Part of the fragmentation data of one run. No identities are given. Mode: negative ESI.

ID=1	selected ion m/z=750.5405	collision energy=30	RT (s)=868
62.064; 297
66.928; 294
82.890; 251
112.120; 286
170.169; 254
195.246; 248
216.196; 300
248.837; 258
302.825; 999
302.845; 360
360.088; 278
443.306; 315
529.704; 306
556.151; 358
667.768; 306
701.828; 416
701.902; 401
$$$$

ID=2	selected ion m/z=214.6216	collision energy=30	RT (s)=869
55.006; 999
61.961; 998
70.934; 901
75.107; 787
85.055; 825
96.974; 941
118.026; 940
129.170; 938
141.002; 940
$$$$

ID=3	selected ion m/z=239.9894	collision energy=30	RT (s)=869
104.046; 377
120.994; 296
145.841; 379
165.840; 336
169.986; 826
171.036; 347
209.164; 343
214.875; 999
216.995; 383
221.132; 378
224.028; 707
239.989; 376
$$$$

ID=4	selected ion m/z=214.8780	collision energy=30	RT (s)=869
51.027; 519
53.338; 481
62.091; 999
82.208; 493
93.629; 457
181.299; 522
184.334; 449
185.698; 454
192.698; 471
$$$$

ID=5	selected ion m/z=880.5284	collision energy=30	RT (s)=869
98.051; 304
132.143; 351
143.179; 315
214.864; 999
233.730; 353
267.201; 341
281.249; 549
282.111; 356
302.831; 423
331.025; 328
439.896; 420
744.758; 470
$$$$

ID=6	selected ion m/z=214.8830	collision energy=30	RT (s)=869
67.034; 664
71.163; 625
80.221; 659
81.613; 833
91.832; 696
94.170; 676
160.543; 999
162.555; 681
202.586; 783
$$$$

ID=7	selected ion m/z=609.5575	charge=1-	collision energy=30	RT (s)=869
53.914; 440
57.079; 435
82.910; 519
82.945; 520
122.156; 505
261.303; 626
278.028; 529
292.305; 533
302.834; 999
367.032; 709
584.892; 586
$$$$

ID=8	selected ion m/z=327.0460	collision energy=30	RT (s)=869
61.461; 170
72.293; 167
79.799; 194
82.775; 174
90.464; 195
113.167; 178
113.790; 223
117.205; 167
128.671; 209
138.705; 174
150.155; 170
153.647; 161
212.539; 999
212.551; 215
268.547; 187
302.832; 298
$$$$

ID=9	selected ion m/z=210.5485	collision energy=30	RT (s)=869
57.976; 813
98.027; 869
100.015; 999
101.994; 857
191.800; 879
$$$$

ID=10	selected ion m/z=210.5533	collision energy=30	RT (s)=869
63.348; 771
64.229; 707
70.458; 661
79.979; 639
112.985; 999
165.841; 842
$$$$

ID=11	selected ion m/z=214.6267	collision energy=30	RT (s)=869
56.936; 682
62.200; 999
72.872; 796
80.176; 724
101.590; 889
105.208; 787
173.657; 707
$$$$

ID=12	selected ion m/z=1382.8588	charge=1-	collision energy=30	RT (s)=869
101.023; 188
113.023; 184
161.045; 175
302.835; 999
370.920; 174
395.007; 118
460.908; 132
637.515; 133
690.248; 145
715.465; 231
715.528; 237
754.840; 145
824.766; 135
1322.782; 161
$$$$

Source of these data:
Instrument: Thermo Q Exactive HF-X Orbitrap
Study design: Hep3B liver cells expressing wild type or I148M mutant PNPLA3 were grown with or without oleic acid to study effects on the cellular lipidome. The design crosses genotype with oleic acid supplementation, with three biological replicates and technical injections each.
Sample: run type: pooled QC; method: data-dependent MS2, negative mode; chromatography: Reversed phase; Thermo Accucore C30 (150 x 2.1mm,2.6um); material: Hep3B Cells
Dataset: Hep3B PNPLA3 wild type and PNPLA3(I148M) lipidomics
